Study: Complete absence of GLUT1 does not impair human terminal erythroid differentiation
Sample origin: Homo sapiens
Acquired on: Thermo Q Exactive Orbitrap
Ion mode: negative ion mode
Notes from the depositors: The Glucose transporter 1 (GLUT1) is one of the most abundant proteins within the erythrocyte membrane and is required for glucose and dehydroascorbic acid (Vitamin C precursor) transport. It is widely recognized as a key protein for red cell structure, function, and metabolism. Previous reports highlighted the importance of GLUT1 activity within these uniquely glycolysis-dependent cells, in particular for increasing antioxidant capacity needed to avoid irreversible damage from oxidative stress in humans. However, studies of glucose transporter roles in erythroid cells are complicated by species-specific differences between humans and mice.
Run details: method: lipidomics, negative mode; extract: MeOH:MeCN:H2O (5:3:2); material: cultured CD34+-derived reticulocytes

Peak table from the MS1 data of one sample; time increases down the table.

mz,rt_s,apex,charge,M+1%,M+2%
294.1616,61,1.3e5,-,-,-
409.1158,61,1.3e5,-,-,-
367.1086,61,1.1e5,-,-,-
433.1372,61,1.1e5,-,-,-
409.0957,61,9.8e4,-,-,-
377.2078,61,8.7e4,-,-,-
184.0520,61,8.5e4,-,-,-
211.1083,61,8.4e4,-,-,-
305.0682,61,8.2e4,-,-,-
435.1868,61,7.6e4,-,-,-
473.1557,61,7.5e4,-,-,-
222.1528,61,7.3e4,-,-,-
399.1899,61,7.3e4,-,-,-
471.0556,61,7.0e4,-,-,-
468.0559,61,5.5e4,-,-,-
369.1053,61,5.1e4,-,-,-
193.1226,61,5.1e4,-,-,-
204.1137,61,4.9e4,-,-,-
325.1659,61,4.8e4,-,-,-
215.0092,61,4.3e4,-,-,-
214.1888,61,4.3e4,-,-,-
411.1122,61,4.3e4,-,-,-
275.1649,61,4.1e4,-,-,-
181.8563,61,4.1e4,-,-,-
362.1573,61,4.1e4,-,-,-
210.1242,61,3.8e4,-,-,-
473.0574,61,3.7e4,-,-,-
213.1238,61,3.1e4,-,-,-
228.1236,61,3.1e4,-,-,-
465.0574,61,3.0e4,-,-,-
262.1558,61,3.0e4,-,-,-
158.0813,61,2.8e4,-,-,-
174.0663,61,2.7e4,-,-,-
260.1408,61,2.6e4,-,-,-
159.9381,61,2.5e4,-,-,-
203.9040,61,2.3e4,-,-,-
318.9737,61,2.3e4,-,-,-
223.1084,61,2.1e4,-,-,-
143.1118,61,2.0e4,-,-,-
166.0611,61,2.0e4,-,-,-
149.0597,61,1.9e4,-,-,-
144.1099,61,1.4e5,-,-,-
153.1022,61,1.3e5,-,-,-
297.1706,61,1.2e5,-,-,-
165.8363,61,7.7e4,-,-,-
209.8493,61,6.3e4,-,-,-
197.0925,61,5.6e4,-,-,-
539.1849,61,4.8e4,-,-,-
965.1963,61,4.6e4,-,-,-
138.0549,61,4.3e4,-,-,-
202.0289,61,4.3e4,-,-,-
1026.1641,61,4.1e4,-,-,-
168.1020,61,4.1e4,-,-,-
144.0655,61,4.1e4,-,-,-
180.0770,61,3.9e4,-,-,-
492.1176,61,3.9e4,-,-,-
229.1091,61,3.8e4,-,-,-
197.1289,61,3.4e4,-,-,-
224.1403,61,3.3e4,-,-,-
743.1394,61,3.2e4,-,-,-
177.1024,61,2.8e4,-,-,-
131.0602,61,2.6e4,-,-,-
139.0501,61,2.5e4,-,-,-
183.0038,61,2.1e4,-,-,-
1115.2114,61,2.1e4,-,-,-
263.1515,61,2.0e4,-,-,-
284.1618,61,2.0e4,-,-,-
135.8935,62,1.2e5,-,-,-
176.0821,62,7.3e4,-,-,-
170.1177,62,5.5e4,-,-,-
132.8989,62,4.5e4,-,-,-
200.1730,62,4.0e4,-,-,-
217.0478,62,4.0e4,-,-,-
166.9927,62,3.8e4,-,-,-
182.0814,62,3.4e4,-,-,-
196.8539,62,3.1e4,-,-,-
186.1572,62,3.0e4,-,-,-
201.1490,62,3.0e4,-,-,-
152.0705,62,2.8e4,-,-,-
134.0347,62,2.8e4,-,-,-
185.0812,62,2.4e4,-,-,-
132.8665,62,1.8e4,-,-,-
132.0442,62,1.5e4,-,-,-
347.0144,62,1.0e5,-,-,-
217.0293,62,9.2e4,-,-,-
154.0863,62,7.0e4,-,-,-
354.0609,62,5.3e4,-,-,-
328.0588,62,3.6e4,-,-,-
141.0657,62,3.5e4,-,-,-
211.1446,62,3.1e4,-,-,-
170.8322,62,2.9e4,-,-,-
163.0602,62,2.8e4,-,-,-
239.2011,62,2.5e4,-,-,-
229.1440,62,2.3e4,-,-,-
174.1127,62,2.1e4,-,-,-
216.0355,62,2.1e4,-,-,-
239.1650,62,1.9e4,-,-,-
227.1397,62,1.8e4,-,-,-
261.1354,62,1.5e4,-,-,-
235.1701,63,9.8e4,1,18,-
265.1441,63,4.0e4,-,-,-
223.1446,63,4.0e4,-,-,-
278.9816,63,3.2e4,-,-,-
151.0753,63,3.1e4,-,-,-
182.0743,63,2.5e4,-,-,-
452.1343,63,2.0e4,-,-,-
209.1177,63,1.9e4,-,-,-
137.0344,63,1.8e4,-,-,-
157.0504,63,1.5e4,-,-,-
163.8392,63,6.4e4,-,-,-
297.2435,63,3.7e4,-,-,-
295.1912,63,3.4e4,-,-,-
1025.1635,63,3.3e4,-,-,-
167.8332,63,2.7e4,-,-,-
271.2280,63,1.9e4,-,-,-
365.0309,63,1.8e4,-,-,-
196.0972,63,1.7e4,-,-,-
1177.1771,63,1.6e4,-,-,-
249.1354,63,1.6e4,-,-,-
353.1605,63,2.4e4,-,-,-
235.0971,63,2.2e4,-,-,-
209.0927,63,1.8e4,-,-,-
168.1133,63,1.5e4,-,-,-
140.0817,64,1.9e4,-,-,-
168.8353,64,1.8e4,-,-,-
144.0555,64,1.5e4,-,-,-
226.1194,64,1.4e4,-,-,-
194.8531,64,1.4e4,-,-,-
146.0811,64,1.3e4,-,-,-
164.0204,65,3.5e4,-,-,-
226.1809,65,2.6e4,-,-,-
323.1861,65,2.5e4,-,-,-
351.2023,65,2.0e4,-,-,-
181.1589,65,1.5e4,-,-,-
286.2027,65,2.0e4,-,-,-
192.8559,65,1.2e4,-,-,-
132.0443,65,1.1e4,-,-,-
141.0545,65,1.1e4,-,-,-
307.1915,66,5.9e4,-,-,-
154.0624,66,4.5e4,-,-,-
321.1321,66,4.0e4,-,-,-
167.1432,66,3.9e4,-,-,-
266.1035,66,3.6e4,-,-,-
182.0575,66,2.2e4,-,-,-
179.1068,66,1.5e4,-,-,-
172.8292,66,1.5e4,-,-,-
139.0389,66,1.4e4,-,-,-
263.1289,66,1.1e5,1,15,-
253.1081,66,1.6e4,-,-,-
251.1400,66,1.1e4,-,-,-
283.1917,67,3.6e4,-,-,-
221.0815,67,2.2e4,-,-,-
253.1555,67,1.1e4,-,-,-
200.1286,67,1.1e4,-,-,-
251.1651,67,3.8e4,-,-,-
353.1606,67,1.1e4,-,-,-
307.1552,68,6.6e4,1,21,-
207.1384,68,5.4e4,-,-,-
301.1213,68,2.4e4,-,-,-
352.2493,68,1.9e4,-,-,-
348.2181,68,1.7e4,-,-,-
1116.2126,68,1.3e4,-,-,-
362.9698,68,7.2e4,-,-,-
976.4851,68,2.9e4,1,61,-
289.1296,68,1.5e4,-,-,-
246.1247,68,1.4e4,-,-,-
214.1525,68,1.2e4,-,-,-
283.2281,68,9.4e3,-,-,-
237.9739,69,2.0e4,-,-,-
296.9779,69,1.6e4,-,-,-
245.1400,69,1.1e4,-,-,-
247.1198,69,9.7e3,-,-,-
158.0893,69,9.4e3,-,-,-
217.0135,69,9.3e3,-,-,-
1158.1674,69,9.2e3,-,-,-
202.9868,69,2.4e4,-,-,-
241.1083,69,1.2e4,-,-,-
257.1396,69,8.6e3,-,-,-
235.1336,69,7.5e4,-,-,-
467.3014,69,1.5e4,-,-,-
197.0814,69,9.8e3,-,-,-
235.1701,70,3.6e4,-,-,-
227.1075,70,2.2e4,-,-,-
179.0705,70,1.8e4,-,-,-
240.8705,70,1.2e4,-,-,-
283.0647,70,2.1e4,-,-,-
306.0766,71,1.4e5,1,10,-
227.1649,71,1.1e5,1,15,-
669.4013,71,8.7e4,1,47,-
267.1140,71,3.9e4,-,-,-
174.0011,71,1.0e4,-,-,-
373.2708,71,1.2e5,1,21,-
673.1869,71,1.1e5,1,46,-
237.1241,71,1.4e4,-,-,-
267.1602,71,1.3e4,-,-,-
212.9100,71,1.3e4,-,-,-
313.2498,71,1.3e4,-,-,-
237.9721,71,1.2e4,-,-,-
238.8697,71,1.0e4,-,-,-
335.0796,71,3.6e4,-,-,-
289.1446,71,1.7e4,-,-,-
150.0008,71,1.6e4,-,-,-
321.1298,71,1.1e4,-,-,-
253.1443,71,1.1e4,-,-,-
181.0862,71,1.1e4,-,-,-
334.0830,72,1.2e5,-,-,-
333.0855,72,1.1e5,-,-,-
299.1350,72,9.8e4,1,25,14
315.1128,72,8.2e4,-,-,-
156.9163,72,4.9e4,-,-,-
281.1759,72,3.5e4,-,-,-
337.2363,72,2.9e4,-,-,-
325.1659,72,2.5e4,-,-,-
241.1556,72,1.4e4,-,-,-
195.0769,72,1.3e4,-,-,-
275.1512,72,1.3e4,-,-,-
305.0687,72,1.3e4,-,-,-
263.1513,72,1.3e4,-,-,-
179.1011,72,1.2e4,-,-,-
204.9398,72,1.2e4,-,-,-
132.9222,72,1.1e4,-,-,-
241.1807,72,1.0e5,1,16,-
255.1003,72,5.3e4,-,-,-
157.3274,72,5.2e4,-,-,-
490.2297,72,3.9e4,-,-,-
499.2703,72,3.8e4,-,-,-
225.1102,72,2.3e4,-,-,-
238.9125,72,2.3e4,-,-,-
333.2072,72,1.9e4,-,-,-
211.0972,72,1.8e4,-,-,-
876.1456,72,1.5e4,-,-,-
139.1116,72,1.4e4,-,-,-
142.0498,72,1.3e4,-,-,-
319.1912,72,1.2e4,-,-,-
143.0200,72,1.0e4,-,-,-
273.1351,72,1.0e4,-,-,-
308.1615,72,1.0e4,-,-,-
193.1087,72,1.0e4,-,-,-
160.9344,73,3.7e4,-,-,-
181.1227,73,2.5e4,-,-,-
487.2549,73,2.5e4,-,-,-
199.0970,73,2.0e4,-,-,-
1117.2111,73,1.4e4,-,-,-
252.1353,73,1.4e4,-,-,-
182.0745,73,1.3e4,-,-,-
271.1915,73,1.2e4,-,-,-
167.0898,73,1.1e4,-,-,-
245.1181,73,4.9e4,-,-,-
305.1760,73,2.8e4,-,-,-
156.9186,73,2.8e4,-,-,-
213.9079,73,1.8e4,-,-,-
427.2335,73,1.7e4,-,-,-
171.0766,73,1.4e4,-,-,-
267.1351,73,1.1e4,-,-,-
287.1509,73,1.0e4,-,-,-
217.0135,73,1.0e4,-,-,-
242.1396,73,9.5e3,-,-,-
160.9727,73,8.8e3,-,-,-
218.1672,74,3.7e4,-,-,-
345.1682,74,3.3e4,-,-,-
162.9389,74,1.6e4,-,-,-
409.2232,74,6.2e4,-,-,-
213.0551,74,1.8e4,-,-,-
194.0815,74,1.3e4,-,-,-
173.0922,74,9.4e3,-,-,-
277.1446,75,6.2e4,-,-,-
370.9227,75,1.2e4,-,-,-
237.9727,75,1.6e4,-,-,-
234.1578,75,1.4e4,-,-,-
345.1558,75,4.3e4,-,-,-
177.0773,75,1.1e4,-,-,-
168.1132,75,1.1e4,-,-,-
142.9238,75,9.6e3,-,-,-
287.2227,75,9.3e3,-,-,-
253.1443,75,8.9e3,-,-,-
267.1140,76,6.5e4,-,-,-
321.1708,76,2.2e4,-,-,-
364.2132,76,2.0e4,-,-,-
343.1763,76,1.6e4,-,-,-
483.1516,76,1.4e4,-,-,-
1178.1755,76,1.1e4,-,-,-
307.1552,76,1.1e4,-,-,-
198.0767,76,9.5e3,-,-,-
365.1970,76,6.7e4,-,-,-
265.1808,76,5.4e4,-,-,-
261.1499,76,4.6e4,-,-,-
287.1142,76,3.6e4,-,-,-
190.9852,76,3.2e4,-,-,-
237.1493,76,1.4e4,-,-,-
295.1913,76,9.9e3,-,-,-
281.1759,77,6.2e4,-,-,-
269.1313,77,5.3e4,1,20,-
241.0718,77,2.1e4,-,-,-
235.9638,77,1.2e4,-,-,-
189.0774,77,8.9e3,-,-,-
209.1541,77,3.2e4,-,-,-
335.1866,77,2.4e4,-,-,-
179.1069,77,2.3e4,-,-,-
222.0768,77,1.9e4,-,-,-
323.1864,77,1.2e4,-,-,-
373.1423,78,1.0e5,1,21,36
285.2071,78,5.5e4,-,-,-
785.1727,78,5.0e4,-,-,-
279.1602,78,4.9e4,-,-,-
379.1552,78,3.1e4,-,-,-
477.2127,78,1.4e4,-,-,-
136.0392,78,1.3e4,-,-,-
610.3359,78,1.1e4,-,-,-
139.0753,78,1.0e4,-,-,-
335.9749,78,9.6e3,-,-,-
192.1022,78,9.5e3,-,-,-
283.2282,78,9.2e3,-,-,-
193.1591,78,9.3e4,-,-,-
248.1736,78,8.5e4,-,-,-
375.1793,78,4.1e4,-,-,-
237.9779,78,1.7e4,-,-,-
180.1134,78,1.2e4,-,-,-
151.0753,78,1.2e4,-,-,-
138.0661,78,1.2e4,-,-,-
353.2334,78,9.5e3,-,-,-
211.0972,78,8.9e3,-,-,-
331.1529,79,2.2e4,-,-,-
132.9222,79,9.6e3,-,-,-
166.0625,79,1.5e5,1,8,-
469.2441,79,3.8e4,-,-,-
167.0704,79,3.2e4,-,-,-
205.1592,79,3.2e4,-,-,-
203.0288,79,3.2e4,-,-,-
1116.2126,79,1.4e4,-,-,-
369.9250,79,1.2e4,-,-,-
811.5319,79,1.1e4,-,-,-
201.0346,79,1.0e4,-,-,-
128.0704,79,9.6e3,-,-,-
969.1878,79,8.3e3,-,-,-
243.1964,79,7.5e4,-,-,-
475.2007,79,6.9e4,-,-,-
151.0390,79,6.1e4,-,-,-
319.1918,79,1.9e4,-,-,-
1175.1777,79,1.1e4,-,-,-
448.3070,80,5.7e4,-,-,-
141.0545,80,1.3e4,-,-,-
327.1351,80,1.3e4,-,-,-
305.0686,80,9.6e3,-,-,-
427.2337,80,6.4e4,-,-,-
487.2550,80,5.4e4,-,-,-
490.2295,80,2.4e4,-,-,-
295.1551,80,1.0e4,-,-,-
201.0764,80,1.0e4,-,-,-
167.1432,80,9.0e3,-,-,-
237.9735,81,1.9e4,-,-,-
243.1600,81,1.6e5,1,12,-
495.2599,81,9.3e4,1,27,-
289.1298,81,7.0e4,-,-,-
271.1190,81,2.5e4,-,-,-
197.0996,81,1.7e4,-,-,-
138.0185,81,1.6e4,-,-,-
227.1285,81,1.4e4,-,-,-
299.0439,81,1.2e4,-,-,-
235.9860,81,9.9e3,-,-,-
291.1604,82,1.4e5,1,18,-
349.2022,82,5.1e4,-,-,-
208.9497,82,4.6e4,-,-,-
267.1967,82,4.1e4,-,-,-
207.1021,82,3.2e4,-,-,-
180.9226,82,3.0e4,-,-,-
219.1386,82,2.8e4,-,-,-
297.2071,82,1.4e4,-,-,-
383.2077,82,9.4e4,-,-,-
343.1402,82,4.7e4,-,-,-
335.1864,82,1.8e4,-,-,-
199.1154,83,1.5e5,-,-,-
215.1648,83,3.7e4,-,-,-
376.2494,83,3.2e4,-,-,-
376.0759,83,2.4e4,-,-,-
335.2230,83,2.3e4,-,-,-
333.2074,83,1.8e4,-,-,-
175.0756,83,1.7e4,-,-,-
876.1457,83,1.4e4,-,-,-
243.1348,83,1.2e4,-,-,-
167.0897,83,1.1e4,-,-,-
244.1553,83,1.0e4,-,-,-
411.2389,83,1.6e5,1,23,-
474.2345,83,8.7e4,-,-,-
269.2486,83,7.0e4,-,-,-
295.1089,83,6.4e4,-,-,-
242.2204,83,2.9e4,-,-,-
810.5294,83,1.9e4,-,-,-
242.1838,83,1.2e4,-,-,-
224.1287,83,1.0e4,-,-,-
371.2440,84,1.5e4,-,-,-
253.1440,84,1.3e4,-,-,-
241.1081,84,1.1e4,-,-,-
253.1556,84,9.7e3,-,-,-
202.0257,85,1.6e5,-,-,-
191.1070,85,1.3e5,-,-,-
248.0798,85,1.2e5,-,-,-
284.2676,85,7.2e4,-,-,-
490.2294,85,3.6e4,-,-,-
697.1776,85,3.2e4,-,-,-
417.1918,85,2.8e4,-,-,-
